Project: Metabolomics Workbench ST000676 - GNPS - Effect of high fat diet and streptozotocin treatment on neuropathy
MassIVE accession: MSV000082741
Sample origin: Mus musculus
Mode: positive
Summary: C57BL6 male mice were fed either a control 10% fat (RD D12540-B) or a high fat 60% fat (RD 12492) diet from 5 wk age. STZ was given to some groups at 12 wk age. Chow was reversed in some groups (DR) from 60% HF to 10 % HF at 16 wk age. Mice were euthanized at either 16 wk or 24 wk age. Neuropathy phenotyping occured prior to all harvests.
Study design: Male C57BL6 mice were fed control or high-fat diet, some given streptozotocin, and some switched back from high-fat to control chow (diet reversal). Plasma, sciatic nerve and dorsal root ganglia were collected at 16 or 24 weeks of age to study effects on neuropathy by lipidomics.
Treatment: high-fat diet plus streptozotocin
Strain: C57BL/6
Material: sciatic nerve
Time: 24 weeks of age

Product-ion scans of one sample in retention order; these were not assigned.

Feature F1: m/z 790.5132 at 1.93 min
strong (>30%): 605.5463 282.2782 300.2884 435.1687
medium (5-30%): 491.2317 229.0018
weak (<5%): 591.3549

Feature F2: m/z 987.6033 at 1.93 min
strong (>30%): 987.6052 480.3065
medium (5-30%): 508.3031 367.2841 462.2982
weak (<5%): 339.2899

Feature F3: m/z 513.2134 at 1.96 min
strong (>30%): 457.1500 513.2130

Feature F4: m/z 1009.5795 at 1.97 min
strong (>30%): 1009.5867
medium (5-30%): 530.2866 502.2892
weak (<5%): 480.3034 459.2497 487.2397

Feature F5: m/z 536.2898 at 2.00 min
strong (>30%): 435.1653 536.2871 476.2491
medium (5-30%): 229.0028 491.2322 415.1947 183.0420 379.1123
weak (<5%): 519.2762 165.0296

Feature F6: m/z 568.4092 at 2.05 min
strong (>30%): 510.3546
medium (5-30%): 568.4069 184.0725 492.3430

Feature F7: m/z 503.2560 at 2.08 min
strong (>30%): 503.2544 447.1915
medium (5-30%): 313.1194 171.1161 283.1110 257.0530 460.2431
weak (<5%): 435.1661 83.0467 369.1848

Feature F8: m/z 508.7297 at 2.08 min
strong (>30%): 367.2836
medium (5-30%): 491.2250 379.0955 368.2874 104.1056
weak (<5%): 453.1215 435.1540 88.1121 184.0730 378.0949

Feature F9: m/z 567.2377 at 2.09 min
strong (>30%): 567.2371
medium (5-30%): 59.0624 526.2428
weak (<5%): 509.3803 507.3627 184.0803 301.1530 311.2726 102.1248

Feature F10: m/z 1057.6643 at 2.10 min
strong (>30%): 1057.6605
medium (5-30%): 548.3105 569.2309
weak (<5%): 532.2744 531.2682 553.2559 549.3044 532.3371 554.2552 489.2298

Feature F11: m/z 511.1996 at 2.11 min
strong (>30%): 184.0726 493.3483 511.1974
medium (5-30%): 185.0757 104.1075 455.1346 328.2923 105.1111 124.9994
weak (<5%): 86.0977

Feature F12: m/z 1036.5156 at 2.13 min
strong (>30%): 531.2727 1036.5063 548.2977
medium (5-30%): 506.3567 397.2006

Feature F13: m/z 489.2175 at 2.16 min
strong (>30%): 377.0908 489.2166 433.1535 321.0280
medium (5-30%): 147.0200
weak (<5%): 241.0621

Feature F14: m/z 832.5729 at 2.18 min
strong (>30%): 832.5707 302.3052
medium (5-30%): 554.2567 553.2541 284.2941 531.2696

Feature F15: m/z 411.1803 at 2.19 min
strong (>30%): 411.1778 133.0638
medium (5-30%): 310.1710 127.0409
weak (<5%): 213.0879 277.1008 307.3076 133.0993 308.1528 135.0780

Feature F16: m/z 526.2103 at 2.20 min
strong (>30%): 509.1844
medium (5-30%): 453.1247 526.2153
weak (<5%): 223.0498 397.0625 279.1128

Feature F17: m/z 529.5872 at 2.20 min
strong (>30%): 470.2760
medium (5-30%): 512.1914 469.2752 471.2840 459.1553 417.1738 104.1057
weak (<5%): 511.1998 113.0955 279.1090

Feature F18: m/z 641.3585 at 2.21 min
strong (>30%): 641.3548 111.0901
weak (<5%): 301.1405 531.2737 153.1328

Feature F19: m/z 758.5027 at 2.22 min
strong (>30%): 758.5018 502.2581 441.2090

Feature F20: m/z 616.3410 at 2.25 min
strong (>30%): 616.3410
medium (5-30%): 86.0723 557.1616 575.4194
weak (<5%): 556.4355 599.3453 556.2620 465.2080 599.3089 558.3469

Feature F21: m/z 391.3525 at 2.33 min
strong (>30%): 149.0224
medium (5-30%): 391.3508 167.0339 279.1588 59.0626

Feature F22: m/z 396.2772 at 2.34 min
strong (>30%): 295.1946
medium (5-30%): 355.2210 379.2867 287.2369 336.2218
weak (<5%): 269.2255 313.2041

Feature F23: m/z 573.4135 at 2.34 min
strong (>30%): 573.4169
medium (5-30%): 453.1855
weak (<5%): 317.1869 261.0404 513.1418 217.0532 471.1900 513.2243 556.3049 556.3932

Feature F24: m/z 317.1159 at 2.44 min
strong (>30%): 317.1165
medium (5-30%): 256.9684 282.2523 300.2579
weak (<5%): 98.9759 256.9513 102.0967 71.0544 145.0949 196.9162

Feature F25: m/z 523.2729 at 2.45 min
strong (>30%): 523.2729
medium (5-30%): 403.2103 59.0625 184.0753
weak (<5%): 463.2190 185.0796 492.3052 506.2347 421.1902 327.2128

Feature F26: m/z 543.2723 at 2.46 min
strong (>30%): 543.2668 329.2044 330.2094 506.3603 59.0649 328.1960 395.1789 459.1977
medium (5-30%): 89.0610 513.7985

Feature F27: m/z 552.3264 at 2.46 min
strong (>30%): 552.3214
medium (5-30%): 88.1117 184.0733 535.2748
weak (<5%): 331.1416 494.3532 235.1543 476.2171 449.2669 511.2014

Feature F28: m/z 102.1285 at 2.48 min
strong (>30%): 60.0464 102.1269
medium (5-30%): 60.0827

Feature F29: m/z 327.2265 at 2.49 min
strong (>30%): 327.2255
medium (5-30%): 98.9824
weak (<5%): 174.9948 215.0221 251.0010 251.0524 286.1631 282.2754 309.2155 228.0875

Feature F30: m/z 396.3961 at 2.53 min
strong (>30%): 396.3951
medium (5-30%): 353.3522 308.2923 70.0656 310.3133 339.3371 336.1804
weak (<5%): 295.1951 379.3163 378.1228

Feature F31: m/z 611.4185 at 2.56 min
strong (>30%): 611.4136
medium (5-30%): 524.3687
weak (<5%): 184.0678 333.2786 355.0637 553.2617 551.3511 526.2920 477.2247 341.3089

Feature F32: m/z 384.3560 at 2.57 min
strong (>30%): 302.1396 349.3135 367.3088 59.0644 301.1483
medium (5-30%): 288.9375 366.3194 137.1295 367.3282 349.2690

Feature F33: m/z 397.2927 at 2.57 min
strong (>30%): 397.2912
medium (5-30%): 119.0843 263.1282
weak (<5%): 354.3566 315.2285 311.3142 133.0626 353.3483 70.0663 135.0819

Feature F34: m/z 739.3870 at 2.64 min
strong (>30%): 638.3068 102.1277
medium (5-30%): 582.2506 103.0882 103.1327 637.3040 102.0922 581.2334 553.2542 526.1692

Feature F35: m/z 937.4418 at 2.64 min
strong (>30%): 937.4411 659.2850 301.1407

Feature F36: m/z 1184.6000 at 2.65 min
strong (>30%): 531.2747 1184.6044
medium (5-30%): 548.3022 637.3058
weak (<5%): 397.2012

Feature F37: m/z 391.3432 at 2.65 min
strong (>30%): 149.0227
medium (5-30%): 195.1230 167.0331 391.3388 279.1617
weak (<5%): 133.0878 89.0600

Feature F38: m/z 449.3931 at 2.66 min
strong (>30%): 449.3992 59.0626
weak (<5%): 133.0659 432.3154

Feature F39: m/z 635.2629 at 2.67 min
strong (>30%): 553.2566 532.2772 494.3952
medium (5-30%): 494.3744 493.2271 617.3755 591.2395 493.3854
weak (<5%): 119.0865 120.0889

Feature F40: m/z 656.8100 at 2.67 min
strong (>30%): 639.3124 637.3076 583.2484
medium (5-30%): 656.8053 581.2440 640.3106 654.3289 527.1840 582.2471
weak (<5%): 638.3117

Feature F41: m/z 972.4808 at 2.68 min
strong (>30%): 637.3061 654.3322 972.4818
medium (5-30%): 581.2435 638.3112

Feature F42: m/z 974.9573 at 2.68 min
strong (>30%): 637.3047 974.9614 659.2856
medium (5-30%): 654.3290 638.3054 581.2396 966.4500
weak (<5%): 639.3102 660.2868 655.3353

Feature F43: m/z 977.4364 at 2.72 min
strong (>30%): 977.4362 659.2852
weak (<5%): 660.2833

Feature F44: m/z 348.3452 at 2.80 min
strong (>30%): 313.2745 331.2849 348.3437
medium (5-30%): 239.2375 331.0004 113.0594 98.9848 257.2496
weak (<5%): 331.1702 313.1636

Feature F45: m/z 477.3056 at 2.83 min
strong (>30%): 477.3082
medium (5-30%): 59.0633 442.3172
weak (<5%): 417.2264 301.1299 460.2810 228.9951 416.8952 403.2170 458.8740

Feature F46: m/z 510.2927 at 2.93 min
strong (>30%): 510.2914 449.2374
medium (5-30%): 184.0716 104.1070 167.9789
weak (<5%): 283.1741 467.2493 493.4098 492.3469 125.0016

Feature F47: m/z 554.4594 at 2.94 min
strong (>30%): 371.0998 554.4609 355.0689
medium (5-30%): 281.0495 223.0621 537.4344 266.9979 420.1855 207.0295 537.1537

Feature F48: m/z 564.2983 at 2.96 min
strong (>30%): 504.2761 564.2985 443.2207
medium (5-30%): 461.2321
weak (<5%): 161.9608

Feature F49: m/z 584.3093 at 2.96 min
strong (>30%): 584.3132 539.2555
medium (5-30%): 483.1960 159.0793 219.1756 253.1186 175.0162
weak (<5%): 107.0492 231.0827 443.3573

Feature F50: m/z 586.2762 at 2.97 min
strong (>30%): 586.2808 525.2263 526.2602
medium (5-30%): 243.9684 569.3578 526.2339 541.2515
weak (<5%): 119.0839 257.9793

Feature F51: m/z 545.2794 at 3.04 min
strong (>30%): 435.1678 545.2783 229.0018
medium (5-30%): 183.0409 379.1059

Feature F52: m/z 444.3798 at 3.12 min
strong (>30%): 444.3783
medium (5-30%): 59.0625 324.2305 310.2123 384.2452
weak (<5%): 323.2222 309.2085 427.3725 377.3336 384.2162

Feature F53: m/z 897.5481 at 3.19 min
strong (>30%): 553.2546 897.5504

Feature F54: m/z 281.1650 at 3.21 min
strong (>30%): 151.0273 150.0248 149.0224
medium (5-30%): 281.1638 207.0897 206.0877
weak (<5%): 205.0854 121.0259 122.0300

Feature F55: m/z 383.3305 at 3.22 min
strong (>30%): 323.2238 383.3261
medium (5-30%): 301.1389
weak (<5%): 341.2292

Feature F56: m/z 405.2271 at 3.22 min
strong (>30%): 405.2293 323.2245
medium (5-30%): 345.2150 364.2511 341.2259 327.2855
weak (<5%): 345.3081 345.2976 388.3299

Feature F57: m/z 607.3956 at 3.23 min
strong (>30%): 323.2250 607.3934 301.1433 329.2399
medium (5-30%): 547.1779 547.2570
weak (<5%): 229.1398

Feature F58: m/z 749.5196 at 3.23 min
strong (>30%): 749.5160 689.5002
medium (5-30%): 629.4727 465.2474 615.4518 367.2813
weak (<5%): 391.2107 405.2361 629.5114

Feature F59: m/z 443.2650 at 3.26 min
strong (>30%): 443.2586 323.2253 309.2097
medium (5-30%): 383.2494

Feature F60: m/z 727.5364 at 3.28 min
strong (>30%): 667.5183
medium (5-30%): 443.2691 727.5421 607.4971 309.2093 323.2273 383.2492
